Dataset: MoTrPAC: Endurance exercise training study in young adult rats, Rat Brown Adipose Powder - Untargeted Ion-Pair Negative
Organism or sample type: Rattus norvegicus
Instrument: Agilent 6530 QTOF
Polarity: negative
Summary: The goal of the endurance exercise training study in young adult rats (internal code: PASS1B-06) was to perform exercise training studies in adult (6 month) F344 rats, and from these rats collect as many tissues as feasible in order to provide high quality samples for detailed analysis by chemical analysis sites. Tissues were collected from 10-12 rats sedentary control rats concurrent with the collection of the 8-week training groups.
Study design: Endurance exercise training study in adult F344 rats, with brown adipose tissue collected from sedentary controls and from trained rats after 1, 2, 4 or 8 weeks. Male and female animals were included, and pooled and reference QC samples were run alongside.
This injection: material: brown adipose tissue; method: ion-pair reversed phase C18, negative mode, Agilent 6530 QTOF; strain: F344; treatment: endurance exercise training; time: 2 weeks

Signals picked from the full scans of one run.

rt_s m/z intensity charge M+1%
410 367.054 5.9e3 - -
410 435.022 5.8e3 - -
410 401.021 5.4e3 - -
410 319.018 5.2e3 - -
410 513.015 5.0e3 - -
410 313.004 4.8e3 - -
410 499.051 4.6e3 - -
410 528.984 3.7e3 - -
410 455.025 3.3e3 - -
410 369.050 2.7e3 - -
410 535.002 2.3e3 - -
410 434.956 2.1e3 - -
411 185.043 6.7e3 - -
411 387.057 5.7e3 - -
411 431.084 5.0e3 - -
411 425.031 4.6e3 - -
411 300.985 4.2e3 - -
411 265.004 3.1e3 - -
412 189.041 5.2e3 - -
412 1023.128 4.8e3 1 82
412 866.078 4.7e3 - -
412 642.061 3.7e3 - -
412 688.050 3.4e3 - -
412 382.987 3.3e3 - -
412 534.011 3.1e3 - -
412 220.978 3.0e3 - -
412 635.998 2.6e3 - -
412 385.017 2.5e3 - -
412 792.041 2.2e3 - -
413 845.101 6.8e3 1 31
413 598.044 6.7e3 - -
413 476.074 6.5e3 - -
413 530.074 6.5e3 - -
413 180.842 6.3e3 - -
413 1001.148 6.1e3 - -
413 1158.199 6.1e3 - -
413 694.066 5.9e3 - -
413 867.084 4.7e3 - -
413 851.117 4.4e3 - -
413 143.046 3.7e3 - -
413 1017.114 3.6e3 - -
413 1039.094 3.2e3 - -
413 346.055 3.1e3 - -
413 949.095 2.9e3 - -
413 404.004 2.8e3 - -
413 614.013 2.8e3 - -
413 544.034 2.5e3 - -
413 863.074 2.3e3 - -
413 555.989 2.1e3 - -
413 1159.046 2.1e3 - -
414 361.997 9.6e3 - -
414 980.169 9.4e3 1 45
414 669.079 8.6e3 1 37
414 958.188 8.5e3 1 41
414 1002.152 8.3e3 1 47
414 823.119 8.1e3 - -
414 730.113 7.6e3 1 34
414 733.116 7.0e3 1 41
414 178.844 7.0e3 - -
414 986.188 6.3e3 1 40
414 1136.218 5.9e3 - -
414 755.098 5.6e3 1 41
414 409.984 5.4e3 - -
414 1174.165 5.2e3 - -
414 1152.185 5.2e3 - -
414 927.113 5.2e3 - -
414 749.083 4.6e3 - -
414 338.066 4.6e3 - -
414 1062.182 4.4e3 - -
414 629.114 4.4e3 - -
414 566.105 4.1e3 - -
414 363.992 4.0e3 - -
414 1037.195 3.9e3 - -
414 691.062 3.7e3 1 57
414 752.093 3.7e3 - -
414 1059.176 3.6e3 - -
414 998.144 3.5e3 - -
414 965.059 3.3e3 - -
414 771.065 3.2e3 - -
414 254.078 3.1e3 - -
414 128.035 3.0e3 - -
414 943.077 3.0e3 - -
414 1084.162 2.9e3 - -
414 1100.128 2.7e3 - -
414 1192.135 2.6e3 - -
414 1180.179 2.5e3 - -
414 1020.124 2.2e3 - -
415 427.985 8.6e3 1 36
415 448.016 7.9e3 - -
415 679.105 6.3e3 1 35
415 383.980 5.1e3 - -
415 695.071 4.4e3 - -
415 442.001 4.1e3 - -
415 620.027 3.7e3 - -
415 1196.146 3.1e3 - -
415 793.047 3.0e3 - -
415 777.080 3.0e3 - -
415 936.199 2.3e3 - -
415 163.897 2.1e3 - -
416 508.029 8.9e3 1 19
416 432.043 8.3e3 1 25
416 391.054 7.9e3 - -
416 413.036 6.8e3 - -
416 191.020 3.8e3 - -
416 489.024 2.9e3 - -
416 590.031 2.7e3 - -
416 467.976 2.5e3 - -
416 514.046 2.4e3 - -
416 511.047 2.3e3 - -
416 562.032 2.1e3 - -
416 385.024 2.1e3 - -
416 469.999 2.1e3 - -
417 462.033 4.0e3 - -
417 465.983 3.6e3 - -
417 382.051 3.4e3 - -
417 366.023 3.3e3 - -
417 250.996 3.1e3 - -
417 360.010 3.1e3 - -
417 265.943 2.5e3 - -
417 435.955 2.2e3 - -
418 304.982 2.2e3 - -
419 288.120 8.2e3 - -
419 255.984 3.6e3 - -
419 310.102 3.2e3 - -
419 236.947 2.2e3 - -
419 301.971 2.1e3 - -
419 472.935 2.1e3 - -
420 290.960 6.1e3 - -
420 514.981 3.6e3 - -
420 368.153 3.2e3 - -
420 110.986 3.1e3 - -
420 134.895 2.9e3 - -
421 372.960 5.0e3 - -
421 296.974 3.6e3 - -
421 454.961 2.9e3 - -
421 436.946 2.2e3 - -
422 423.026 8.7e3 - -
422 438.990 3.7e3 - -
422 310.202 2.4e3 - -
422 378.979 2.2e3 - -
422 419.955 2.2e3 - -
423 223.020 3.7e3 - -
424 587.003 3.9e3 - -
425 229.012 3.0e3 - -
425 545.013 2.7e3 - -
425 446.964 2.2e3 - -
425 558.946 2.1e3 - -
425 520.977 2.1e3 - -
426 143.992 5.8e3 - -
426 219.978 5.7e3 - -
426 440.962 5.6e3 1 34
426 301.979 3.8e3 - -
426 522.966 3.8e3 - -
426 598.957 3.8e3 1 39
426 546.990 2.7e3 - -
426 484.978 2.5e3 - -
426 464.985 2.5e3 - -
426 311.014 2.2e3 - -
426 622.966 2.1e3 - -
427 505.000 9.9e3 - -
427 463.012 9.6e3 - -
427 498.983 9.3e3 - -
427 398.982 8.8e3 - -
427 305.023 7.8e3 - -
427 480.984 7.7e3 - -
427 132.924 7.4e3 - -
427 387.026 6.9e3 - -
427 416.980 5.9e3 - -
427 282.958 5.6e3 - -
427 100.934 5.5e3 - -
427 516.955 5.4e3 - -
427 276.941 5.3e3 - -
427 434.950 4.6e3 - -
427 580.986 4.4e3 - -
427 474.968 4.0e3 - -
427 334.977 3.8e3 - -
427 347.012 3.7e3 - -
427 176.988 3.5e3 - -
427 482.980 3.4e3 - -
427 540.970 3.3e3 - -
427 469.029 3.0e3 - -
427 343.970 2.8e3 - -
427 376.920 2.4e3 - -
427 511.016 2.3e3 - -
427 458.924 2.3e3 - -
427 638.969 2.2e3 - -
428 358.947 6.0e3 - -
428 115.921 4.9e3 - -
428 556.970 3.7e3 - -
428 425.973 3.3e3 - -
428 364.960 2.7e3 - -
428 258.992 2.6e3 - -
428 507.975 2.5e3 - -
428 714.167 2.1e3 - -
429 119.947 5.7e3 - -
429 392.965 4.1e3 - -
429 218.007 3.0e3 - -
430 726.043 7.4e3 - -
430 645.040 4.4e3 - -
430 1086.136 3.6e3 1 66
